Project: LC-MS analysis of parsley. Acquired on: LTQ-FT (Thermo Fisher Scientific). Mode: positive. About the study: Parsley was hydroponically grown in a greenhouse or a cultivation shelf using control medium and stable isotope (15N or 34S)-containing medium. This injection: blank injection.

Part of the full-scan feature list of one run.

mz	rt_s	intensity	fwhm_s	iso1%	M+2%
771.3374	4358	5.1e3	29	-	-
404.1939	4358	5.0e3	19	-	-
385.1645	4358	4.6e3	27	-	-
486.0977	4358	4.4e3	16	-	-
445.2333	4360	8.2e3	42	36	-
262.0800	4360	5.2e3	12	-	-
480.4280	4362	9.2e3	36	-	-
552.4898	4362	7.8e3	41	-	-
849.9727	4362	6.8e3	30	-	-
790.3250	4362	5.3e3	23	79	-
446.2177	4362	4.7e3	13	-	-
404.1921	4362	4.1e3	14	-	-
652.4057	4364	9.3e3	21	39	-
267.1227	4364	7.3e3	21	-	-
474.2488	4364	6.4e3	21	-	-
1004.5058	4364	5.9e3	43	-	-
387.1669	4366	4.4e3	13	-	-
487.1051	4366	4.4e3	27	-	-
552.5004	4368	7.0e3	21	-	-
581.5862	4368	6.7e3	16	-	-
345.2818	4377	5.8e3	35	-	-
327.2713	4379	8.9e3	27	-	-
410.1654	4381	7.3e3	37	-	-
286.3100	4381	5.3e3	12	-	-
381.0364	4381	4.3e3	29	-	-
356.4472	4383	6.1e3	8	-	-
789.2624	4383	6.0e3	46	-	-
376.2877	4385	7.3e3	33	-	-
253.1011	4395	8.0e3	31	-	-
526.2311	4395	7.7e3	23	-	-
253.0664	4395	5.6e3	27	-	-
850.0423	4396	8.9e3	17	-	-
253.0742	4396	8.4e3	27	-	-
253.0710	4396	8.2e3	15	-	-
253.0970	4398	9.5e3	29	-	-
253.0986	4398	9.3e3	21	-	-
253.0753	4398	8.8e3	27	-	-
253.1063	4398	8.7e3	23	-	-
253.0570	4398	7.9e3	21	-	-
253.0695	4398	6.5e3	21	-	-
253.0601	4398	4.6e3	23	-	-
253.0130	4402	4.3e3	13	-	-
505.1335	4404	6.0e3	14	-	-
650.0858	4406	8.8e3	25	-	-
253.0727	4406	8.5e3	25	-	-
505.1817	4406	6.1e3	21	-	-
409.2462	4408	8.2e3	25	-	-
253.0703	4408	4.8e3	16	-	-
409.2591	4412	9.4e3	15	-	-
392.2873	4412	9.1e3	14	-	-
449.9427	4414	6.7e3	11	-	-
526.2148	4416	4.5e3	24	-	-
424.9996	4420	4.7e3	20	-	-
381.2422	4422	4.2e3	12	-	-
850.0005	4426	5.6e3	17	-	-
381.3105	4426	4.6e3	10	-	-
920.8345	4426	4.4e3	21	-	-
271.1879	4428	4.4e3	43	-	-
324.2069	4432	7.7e3	32	34	-
267.2357	4432	4.7e3	15	-	-
381.2427	4432	4.4e3	13	-	-
613.9067	4436	5.4e3	23	-	-
371.3267	4440	9.3e3	15	21	-
409.2672	4445	4.2e3	25	-	-
581.5604	4446	6.2e3	12	-	-
649.9769	4446	4.5e3	14	-	-
613.8829	4448	6.3e3	28	-	-
552.4994	4448	4.4e3	21	-	-
392.2874	4453	4.7e3	72	-	-
494.2957	4453	4.6e3	21	-	-
359.2611	4455	5.9e3	38	-	-
388.1833	4455	4.7e3	13	-	-
581.6038	4457	6.7e3	13	-	-
376.2875	4459	9.4e3	46	-	-
480.4332	4464	6.0e3	24	-	-
649.9903	4466	8.5e3	15	-	-
441.9985	4466	4.6e3	11	-	-
849.9800	4466	4.6e3	13	-	-
341.2505	4470	9.3e3	11	25	-
581.5594	4470	8.1e3	24	-	-
649.9766	4470	7.3e3	15	-	-
526.1750	4470	7.3e3	19	-	-
613.8674	4470	5.4e3	13	-	-
552.4827	4470	4.6e3	19	-	-
690.5967	4470	4.3e3	21	-	-
359.2610	4472	5.2e3	21	-	-
526.2024	4474	9.1e3	15	-	-
480.4462	4474	7.3e3	17	-	-
453.3685	4474	5.9e3	15	43	-
480.4365	4478	5.3e3	20	-	-
287.2216	4483	4.1e3	33	-	-
581.5662	4485	8.8e3	17	-	-
552.4887	4485	4.8e3	17	-	-
581.5824	4487	8.6e3	30	-	-
526.1964	4487	7.4e3	17	-	-
552.5100	4487	5.5e3	21	-	-
359.2611	4492	6.6e3	27	29	-
613.8952	4492	6.1e3	30	-	-
650.0226	4498	6.8e3	33	-	-
552.5207	4498	4.8e3	22	-	-
526.2102	4500	7.4e3	27	-	-
1381.2455	4500	6.2e3	14	-	-
736.6887	4500	5.4e3	22	-	-
690.6471	4500	4.9e3	22	-	-
1105.0119	4500	4.5e3	20	-	-
581.5997	4503	7.6e3	27	-	-
613.9112	4503	5.3e3	22	-	-
581.6097	4505	7.1e3	18	-	-
581.6268	4505	5.1e3	10	-	-
526.2367	4505	4.3e3	12	-	-
526.2214	4507	5.6e3	18	-	-
581.5913	4512	8.1e3	15	-	-
620.3638	4512	6.3e3	23	28	-
480.4471	4512	5.4e3	27	-	-
512.2727	4512	5.3e3	18	-	-
1104.9893	4512	4.1e3	9	-	-
402.3575	4514	4.7e3	18	-	-
581.5654	4516	7.5e3	13	-	-
603.3376	4516	7.2e3	18	-	-
649.9823	4516	6.9e3	11	-	-
526.1812	4516	6.8e3	24	-	-
613.8733	4516	4.9e3	13	-	-
420.2590	4518	4.2e3	107	-	-
690.6088	4520	5.3e3	26	-	-
526.1867	4523	6.4e3	22	-	-
613.8799	4523	5.5e3	20	-	-
480.4305	4523	5.2e3	26	-	-
581.5727	4525	7.6e3	9	-	-
649.9910	4525	7.6e3	13	-	-
1381.2200	4531	6.0e3	20	-	-
850.0042	4531	4.5e3	13	-	-
344.2694	4531	4.2e3	19	-	-
736.6748	4533	5.4e3	33	-	-
526.1990	4536	7.6e3	22	-	-
392.2876	4536	6.2e3	57	-	-
581.5739	4538	7.4e3	11	-	-
613.8799	4538	4.5e3	11	-	-
254.0892	4549	8.5e3	26	-	-
736.6905	4551	5.1e3	20	-	-
613.9157	4551	5.0e3	13	-	-
650.0267	4553	6.5e3	35	-	-
526.2170	4553	5.5e3	22	-	-
650.0328	4553	4.8e3	15	-	-
1105.0195	4553	4.4e3	13	-	-
345.2817	4555	6.8e3	130	24	-
392.2876	4555	4.6e3	15	-	-
581.6161	4555	4.2e3	13	-	-
650.0444	4555	4.2e3	9	-	-
581.5682	4564	5.5e3	9	-	-
526.1815	4564	5.3e3	9	-	-
480.4388	4566	5.6e3	28	-	-
613.8908	4566	5.6e3	13	-	-
526.1992	4568	7.7e3	20	-	-
359.2611	4571	6.1e3	94	-	-
581.6062	4573	8.6e3	20	-	-
526.2178	4573	6.6e3	11	-	-
480.4591	4573	5.6e3	20	-	-
736.6984	4573	5.0e3	11	-	-
392.2875	4575	5.4e3	15	-	-
613.9184	4575	5.0e3	24	-	-
850.0253	4575	4.5e3	37	-	-
581.6032	4579	8.5e3	50	-	-
526.2092	4579	7.7e3	13	-	-
480.4528	4579	5.6e3	13	-	-
613.9087	4579	5.5e3	17	-	-
736.6682	4586	5.9e3	37	-	-
581.5884	4588	8.4e3	22	-	-
650.0073	4588	7.7e3	31	-	-
613.8977	4588	6.0e3	13	-	-
480.4453	4588	6.0e3	11	-	-
690.6318	4588	5.2e3	28	-	-
552.5091	4588	4.8e3	22	-	-
849.9997	4588	4.5e3	44	-	-
442.0102	4588	4.2e3	16	-	-
1381.2185	4590	5.4e3	22	-	-
345.2818	4592	6.9e3	37	-	-
254.0892	4592	5.7e3	26	-	-
392.2874	4592	4.6e3	33	-	-
581.5773	4595	7.0e3	17	-	-
526.1868	4595	5.6e3	9	-	-
736.6543	4595	4.9e3	11	-	-
613.8847	4595	4.7e3	24	-	-
329.2869	4595	4.1e3	33	-	-
254.0892	4601	4.7e3	13	-	-
581.5594	4605	9.3e3	15	-	-
324.2069	4605	9.1e3	72	-	-
613.8666	4605	5.9e3	15	-	-
581.5986	4610	9.5e3	46	-	-
613.9088	4610	6.8e3	39	-	-
736.6911	4610	5.5e3	13	-	-
850.0188	4610	4.6e3	28	-	-
581.5699	4619	8.3e3	13	-	-
649.9892	4619	7.5e3	17	-	-
526.1827	4619	7.2e3	7	-	-
736.6495	4619	5.7e3	17	-	-
690.6101	4619	5.1e3	22	-	-
552.4915	4619	4.6e3	15	-	-
581.6181	4623	7.0e3	15	-	-
650.0413	4623	6.2e3	11	-	-
526.2268	4623	5.7e3	11	-	-
581.6081	4623	4.6e3	20	-	-
480.4680	4623	4.1e3	15	-	-
327.0079	4625	9.4e3	15	-	-
581.5869	4625	7.5e3	24	-	-
329.0051	4627	7.6e3	35	-	-
526.2014	4627	6.3e3	13	-	-
650.0065	4629	6.6e3	24	-	-
736.6684	4629	5.4e3	28	-	-
690.6313	4629	4.4e3	22	-	-
480.4384	4632	6.7e3	24	-	-
552.5085	4632	4.4e3	24	-	-
526.1924	4634	7.3e3	13	-	-
581.6096	4636	8.0e3	18	-	-
650.0303	4636	7.5e3	20	-	-
526.2176	4636	6.9e3	20	-	-
613.9186	4636	5.0e3	31	-	-
736.6976	4636	4.9e3	26	-	-
480.4598	4636	4.6e3	28	-	-
399.3944	4640	6.5e3	18	38	-
613.9060	4643	6.2e3	26	-	-
650.0047	4647	8.2e3	9	-	-
480.4525	4651	6.2e3	31	-	-
736.6810	4651	5.9e3	20	-	-
442.0202	4651	4.3e3	66	-	-
581.5978	4654	9.0e3	22	-	-
324.2069	4654	8.2e3	31	-	-
526.2075	4654	8.1e3	22	-	-
650.0165	4654	7.8e3	20	-	-
359.2612	4654	7.1e3	46	-	-
420.2591	4658	4.7e3	84	-	-
581.5723	4662	7.5e3	18	-	-
613.8805	4662	4.9e3	15	-	-
650.0011	4667	8.7e3	31	-	-
690.6257	4667	5.7e3	53	-	-
581.5813	4669	8.9e3	13	-	-
526.1872	4669	7.5e3	18	-	-
613.8907	4669	6.2e3	20	-	-
480.4336	4669	5.6e3	20	-	-
552.4973	4669	4.1e3	20	-	-
526.1949	4671	7.8e3	22	-	-
480.4404	4671	6.7e3	40	-	-
736.6651	4671	6.0e3	22	-	-
552.5051	4671	5.0e3	44	-	-
1104.9757	4671	4.9e3	24	-	-
581.5924	4678	8.4e3	16	-	-
480.4487	4678	5.6e3	9	-	-
494.2958	4678	4.1e3	108	-	-
392.2876	4680	4.8e3	88	-	-
324.2070	4682	8.3e3	88	-	-
581.6123	4685	7.6e3	15	-	-
359.2611	4685	7.3e3	20	-	-
480.4656	4685	5.9e3	15	-	-
650.0349	4689	7.1e3	18	-	-
526.2219	4689	7.0e3	13	-	-
613.9228	4689	5.4e3	13	-	-
526.2071	4698	6.9e3	9	-	-
690.6460	4698	5.0e3	11	-	-
329.2869	4698	4.6e3	22	-	-
526.2163	4700	8.7e3	29	-	-
480.4593	4702	6.1e3	26	-	-
650.0277	4704	8.5e3	22	-	-
736.6947	4704	5.5e3	31	-	-
850.0309	4704	4.6e3	31	-	-
392.2875	4707	4.8e3	15	-	-
581.5658	4711	4.7e3	15	-	-
526.1922	4718	6.6e3	15	-	-
613.8879	4718	5.4e3	13	-	-
736.6594	4718	4.8e3	15	-	-
287.2217	4720	4.2e3	59	-	-
362.2172	4722	4.7e3	93	-	-
650.0276	4724	7.6e3	13	-	-
480.4593	4724	5.4e3	15	-	-
613.9187	4724	5.3e3	18	-	-
552.5244	4724	4.6e3	15	-	-
581.5913	4726	8.2e3	33	-	-
650.0122	4726	8.0e3	48	-	-
526.2029	4726	7.4e3	42	-	-
736.6786	4726	6.7e3	79	-	-
690.6340	4726	5.0e3	31	-	-
392.2875	4726	4.5e3	24	-	-
552.5136	4726	4.4e3	18	-	-
526.2101	4729	4.7e3	31	-	-
329.2866	4731	5.0e3	15	-	-
504.3236	4731	4.7e3	46	-	-
487.2971	4731	4.3e3	35	-	-
581.5833	4733	8.2e3	18	-	-
480.4388	4733	5.9e3	35	-	-
420.2592	4733	4.3e3	35	-	-
1381.2056	4740	6.2e3	26	-	-
581.6190	4742	8.3e3	15	-	-
649.9993	4744	8.6e3	22	-	-
526.1929	4744	8.5e3	37	-	-
613.8902	4744	6.8e3	24	-	-
736.6651	4744	6.5e3	26	-	-
1104.9796	4744	5.2e3	37	-	-
552.4999	4744	5.1e3	18	-	-
436.2541	4744	4.5e3	27	-	-
849.9943	4744	4.4e3	35	-	-
369.3841	4744	4.1e3	11	-	-
526.2088	4748	8.3e3	9	-	-
392.2876	4748	5.9e3	64	-	-
690.6394	4748	5.3e3	9	-	-
736.6530	4753	5.3e3	15	-	-
480.4346	4755	5.7e3	55	-	-
381.2431	4755	4.5e3	235	-	-
452.2490	4757	6.1e3	51	-	-
736.6376	4757	5.6e3	13	-	-
480.4195	4757	5.1e3	20	-	-
359.2611	4759	7.1e3	75	-	-
329.2869	4759	4.4e3	49	-	-
344.2695	4759	4.2e3	40	-	-
287.2217	4759	4.1e3	49	-	-
253.0859	4764	8.1e3	75	-	-
581.5623	4768	9.0e3	22	-	-
526.1773	4768	8.2e3	26	-	-
359.2610	4768	7.6e3	20	-	-
613.8709	4768	6.2e3	24	-	-
1104.9387	4768	4.7e3	26	-	-
581.5721	4770	8.5e3	18	-	-
526.1847	4770	8.0e3	31	-	-
649.9889	4770	7.3e3	18	-	-
480.4305	4770	6.3e3	15	-	-
690.6120	4770	4.8e3	13	-	-
526.1705	4773	4.9e3	13	-	-
420.2592	4773	4.5e3	84	-	-
650.0139	4777	6.9e3	22	-	-
1381.2469	4782	5.7e3	18	-	-
329.2870	4786	5.4e3	22	25	-
690.6394	4790	5.0e3	18	-	-
552.5145	4790	4.6e3	20	-	-
526.2047	4793	8.0e3	27	-	-
581.6067	4797	8.7e3	11	-	-
650.0275	4797	8.4e3	11	-	-
526.2169	4797	7.9e3	13	-	-
613.9175	4797	6.4e3	11	-	-
480.4598	4797	5.6e3	29	-	-
736.6960	4797	5.5e3	11	-	-
552.5265	4797	4.9e3	9	-	-
650.0384	4801	7.9e3	13	-	-
526.2276	4801	7.3e3	11	-	-
480.4675	4801	5.7e3	11	-	-
613.9306	4801	5.6e3	11	-	-
344.2694	4806	5.1e3	29	-	-
505.3271	4806	4.6e3	151	-	-
328.2746	4806	4.1e3	27	-	-
649.9958	4808	8.5e3	68	-	-
613.8861	4808	6.6e3	51	-	-
736.6595	4808	5.8e3	64	-	-
1381.1989	4810	5.9e3	29	-	-
690.6199	4810	5.6e3	18	-	-
581.5977	4812	8.2e3	13	-	-
512.2726	4812	5.5e3	26	-	-
324.2070	4815	8.8e3	220	-	-
480.4445	4815	6.6e3	24	-	-
552.5114	4815	5.6e3	22	-	-
329.2868	4815	5.0e3	13	-	-
328.2744	4817	4.2e3	11	-	-
690.6277	4821	6.0e3	35	-	-
488.3006	4821	4.4e3	133	-	-
552.4894	4826	4.6e3	37	-	-
581.5671	4830	8.5e3	22	-	-
526.1771	4830	7.9e3	11	-	-
649.9848	4830	7.6e3	31	-	-
480.4237	4830	5.6e3	13	-	-
378.2122	4830	5.5e3	40	-	-
613.8759	4832	6.0e3	18	-	-
690.6099	4832	5.2e3	18	-	-
381.2431	4832	5.1e3	111	-	-
256.2271	4832	4.5e3	22	-	-
526.1896	4835	8.8e3	42	-	-
552.4983	4835	4.9e3	37	-	-
359.2612	4837	8.1e3	128	-	-
581.5582	4837	5.4e3	15	-	-
382.2951	4837	5.3e3	24	-	-
253.0859	4839	6.1e3	42	-	-
430.3889	4843	5.2e3	22	-	-
502.3012	4845	4.1e3	11	-	-
613.8960	4848	5.1e3	18	-	-
480.4441	4848	4.4e3	11	-	-
1104.9784	4848	4.4e3	18	-	-
552.5034	4848	4.3e3	24	-	-
480.4355	4850	5.0e3	69	-	-
581.5674	4854	9.2e3	13	-	-
649.9819	4854	8.6e3	9	-	-
613.8760	4854	6.5e3	13	-	-
480.4275	4854	6.0e3	18	-	-
1381.1709	4854	5.8e3	13	-	-
690.6085	4854	5.5e3	11	-	-
1104.9520	4854	5.0e3	15	-	-
849.9737	4854	4.4e3	15	-	-
526.1829	4859	8.9e3	20	-	-
650.0075	4861	8.1e3	9	-	-
480.4442	4861	5.9e3	11	-	-
736.6733	4861	5.9e3	9	-	-
287.2216	4861	4.5e3	64	-	-
581.5876	4863	9.1e3	13	-	-
526.1999	4863	8.5e3	11	-	-
613.8972	4863	6.3e3	7	-	-
436.2541	4865	4.7e3	96	-	-
581.5955	4868	8.4e3	13	-	-
